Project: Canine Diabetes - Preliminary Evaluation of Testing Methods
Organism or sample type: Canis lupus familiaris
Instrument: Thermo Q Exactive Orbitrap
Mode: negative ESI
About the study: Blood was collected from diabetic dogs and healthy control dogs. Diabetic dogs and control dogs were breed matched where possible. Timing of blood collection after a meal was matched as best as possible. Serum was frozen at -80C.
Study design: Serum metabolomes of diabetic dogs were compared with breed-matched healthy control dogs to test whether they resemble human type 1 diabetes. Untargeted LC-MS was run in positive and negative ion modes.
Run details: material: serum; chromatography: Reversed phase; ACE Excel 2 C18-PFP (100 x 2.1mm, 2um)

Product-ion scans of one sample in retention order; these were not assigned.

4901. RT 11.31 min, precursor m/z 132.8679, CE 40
91.0297 | 1
96.9693 | 1
103.9717 | 1
106.0414 | 1
132.8680 | 100

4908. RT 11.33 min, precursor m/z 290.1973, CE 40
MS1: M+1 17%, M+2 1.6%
70.9375 | 92
170.1398 | 85
221.8717 | 100
229.2892 | 77

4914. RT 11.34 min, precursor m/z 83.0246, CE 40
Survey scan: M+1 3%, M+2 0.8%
66.9586 | 1
68.0010 | 2
83.0247 | 100

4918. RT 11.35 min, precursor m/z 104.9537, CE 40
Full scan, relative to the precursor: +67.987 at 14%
105.0455 | 100

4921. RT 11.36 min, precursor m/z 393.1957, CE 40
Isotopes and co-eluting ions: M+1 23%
96.9599 | 100
144.9611 | 4
354.1281 | 5
393.1964 | 16

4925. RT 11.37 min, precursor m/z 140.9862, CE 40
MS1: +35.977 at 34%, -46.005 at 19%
82.9540 | 100
97.0596 | 78
99.0561 | 47
103.1271 | 42
112.8928 | 51

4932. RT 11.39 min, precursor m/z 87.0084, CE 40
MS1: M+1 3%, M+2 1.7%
63.2044 | 9
81.8090 | 9
87.0084 | 100

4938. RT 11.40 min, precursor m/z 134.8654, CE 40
83.2660 | 1
134.8656 | 100

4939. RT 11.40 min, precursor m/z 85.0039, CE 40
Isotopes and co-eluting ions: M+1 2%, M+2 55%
57.9927 | 4
61.0858 | 1
85.0039 | 100

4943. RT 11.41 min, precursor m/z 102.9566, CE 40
59.0132 | 100
66.7631 | 16
68.5366 | 16
74.3644 | 17

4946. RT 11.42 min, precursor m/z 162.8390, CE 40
118.9928 | 45
121.0520 | 21
136.0515 | 5
162.8391 | 100

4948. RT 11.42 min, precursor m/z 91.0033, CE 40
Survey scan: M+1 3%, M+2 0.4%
68.2459 | 100

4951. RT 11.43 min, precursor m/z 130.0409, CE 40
61.9879 | 94
62.9086 | 18
68.6520 | 19
76.5861 | 21
130.0412 | 100

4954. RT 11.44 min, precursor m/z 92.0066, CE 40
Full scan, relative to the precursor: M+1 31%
65.0139 | 100

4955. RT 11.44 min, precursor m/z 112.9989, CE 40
68.9952 | 100

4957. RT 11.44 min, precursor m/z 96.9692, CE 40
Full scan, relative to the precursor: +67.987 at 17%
78.9585 | 100
96.9691 | 18

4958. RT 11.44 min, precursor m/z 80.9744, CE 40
80.9166 | 100

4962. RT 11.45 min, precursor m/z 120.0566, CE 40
55.9210 | 9
56.0249 | 10
61.9877 | 100
75.9541 | 11
95.1309 | 10
120.0565 | 68

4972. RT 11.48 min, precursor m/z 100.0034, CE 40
58.7658 | 3
72.9926 | 7
76.0379 | 3
100.0038 | 100

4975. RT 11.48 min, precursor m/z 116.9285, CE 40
58.9637 | 6
73.0286 | 6
89.0142 | 25
90.0095 | 10
99.9258 | 36
116.9287 | 100

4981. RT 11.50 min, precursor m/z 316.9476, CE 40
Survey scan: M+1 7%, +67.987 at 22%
67.2594 | 9
77.9172 | 11
112.9858 | 100
134.2896 | 10
145.4110 | 11
266.0561 | 11
281.3862 | 12

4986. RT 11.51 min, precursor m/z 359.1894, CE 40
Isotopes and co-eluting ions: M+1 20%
70.6362 | 3
79.9569 | 100
141.5930 | 3
146.4731 | 3
156.1975 | 3
359.1906 | 13

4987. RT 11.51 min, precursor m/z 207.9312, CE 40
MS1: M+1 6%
58.6434 | 82
84.4627 | 89
103.9195 | 90
112.3861 | 82
112.4210 | 92
124.9521 | 93
163.1139 | 100
167.6513 | 93

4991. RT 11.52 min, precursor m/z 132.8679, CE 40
78.9588 | 1
91.0300 | 1
96.9696 | 2
132.8680 | 100

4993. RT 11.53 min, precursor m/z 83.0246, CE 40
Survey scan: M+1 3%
66.9586 | 2
68.0010 | 2
83.0247 | 100

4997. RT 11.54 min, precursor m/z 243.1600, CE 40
90.9711 | 2
118.9662 | 46
146.9610 | 100
174.9561 | 40
181.1609 | 4
197.1900 | 2
225.1499 | 5
243.1601 | 4

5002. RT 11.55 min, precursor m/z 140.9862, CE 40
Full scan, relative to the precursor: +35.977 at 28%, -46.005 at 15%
54.0785 | 24
56.9731 | 28
82.9537 | 100
83.0250 | 51
97.0596 | 38
110.8493 | 25

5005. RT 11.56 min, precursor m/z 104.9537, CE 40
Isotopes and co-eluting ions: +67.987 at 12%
51.9669 | 90
52.4583 | 89
64.4187 | 85
76.9587 | 100

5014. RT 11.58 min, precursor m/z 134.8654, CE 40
65.0135 | 1
134.8656 | 100

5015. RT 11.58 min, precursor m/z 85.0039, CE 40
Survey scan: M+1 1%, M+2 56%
55.0680 | 2
57.9927 | 5
62.8961 | 1
74.9012 | 1
85.0039 | 100

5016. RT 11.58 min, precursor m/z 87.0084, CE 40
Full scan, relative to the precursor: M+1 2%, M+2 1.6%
52.0036 | 8
58.3100 | 8
58.7966 | 8
63.4029 | 8
74.8443 | 8
77.7569 | 8
87.0083 | 100

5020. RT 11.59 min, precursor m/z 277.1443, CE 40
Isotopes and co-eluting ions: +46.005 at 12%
68.4630 | 76
81.3335 | 78
89.3714 | 79
94.6220 | 68
117.2270 | 100
211.3446 | 86

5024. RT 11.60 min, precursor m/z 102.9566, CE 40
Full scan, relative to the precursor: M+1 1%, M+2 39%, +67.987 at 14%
59.0133 | 100
61.9351 | 19
74.9612 | 74
89.9253 | 28
102.9566 | 24

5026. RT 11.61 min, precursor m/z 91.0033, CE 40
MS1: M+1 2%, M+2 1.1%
65.0141 | 100

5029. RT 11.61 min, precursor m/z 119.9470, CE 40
61.9877 | 100
65.0137 | 2
86.8646 | 3

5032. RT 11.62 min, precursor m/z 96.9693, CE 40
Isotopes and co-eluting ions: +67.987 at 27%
78.9585 | 100
96.9692 | 16

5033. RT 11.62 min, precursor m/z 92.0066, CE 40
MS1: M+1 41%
65.0139 | 100

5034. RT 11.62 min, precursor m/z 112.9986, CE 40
68.9952 | 100

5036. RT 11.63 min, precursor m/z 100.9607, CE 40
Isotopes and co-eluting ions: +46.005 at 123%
51.9598 | 1
70.0687 | 1
100.9608 | 100

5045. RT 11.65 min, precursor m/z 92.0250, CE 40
65.0139 | 100
92.0252 | 41

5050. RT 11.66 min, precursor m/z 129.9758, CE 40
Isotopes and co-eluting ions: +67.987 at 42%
61.9877 | 100

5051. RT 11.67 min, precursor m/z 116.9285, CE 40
59.0131 | 4
65.0144 | 3
74.0470 | 3
89.0143 | 6
89.9899 | 3
90.0095 | 7
95.0171 | 3
99.9258 | 42
116.9287 | 100

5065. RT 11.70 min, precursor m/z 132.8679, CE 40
53.9003 | 1
65.0140 | 1
65.0455 | 1
96.9691 | 1
130.8523 | 1
132.8679 | 100

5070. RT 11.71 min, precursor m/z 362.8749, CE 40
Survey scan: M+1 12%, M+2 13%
61.8418 | 42
69.5057 | 40
75.6202 | 37
80.9986 | 41
81.3673 | 45
99.9258 | 100
130.6610 | 44
264.6259 | 43
302.8035 | 43

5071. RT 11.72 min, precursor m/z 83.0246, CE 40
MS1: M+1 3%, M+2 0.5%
66.9585 | 1
68.0011 | 2
83.0247 | 100

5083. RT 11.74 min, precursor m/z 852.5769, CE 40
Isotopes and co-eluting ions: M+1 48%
90.0700 | 92
117.9941 | 79
147.0394 | 81
273.8656 | 95
293.7417 | 85
576.3279 | 100

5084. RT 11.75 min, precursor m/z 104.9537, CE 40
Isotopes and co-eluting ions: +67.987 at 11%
105.0458 | 100

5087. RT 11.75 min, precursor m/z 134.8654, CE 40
134.0367 | 1
134.8656 | 100
135.0209 | 1

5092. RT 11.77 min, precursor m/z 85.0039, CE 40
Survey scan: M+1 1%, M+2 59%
57.9927 | 5
65.0776 | 1
85.0039 | 100

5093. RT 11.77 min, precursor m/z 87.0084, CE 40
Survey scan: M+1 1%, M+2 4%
74.0651 | 8
78.8210 | 7
87.0083 | 100

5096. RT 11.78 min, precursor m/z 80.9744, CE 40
58.1217 | 100
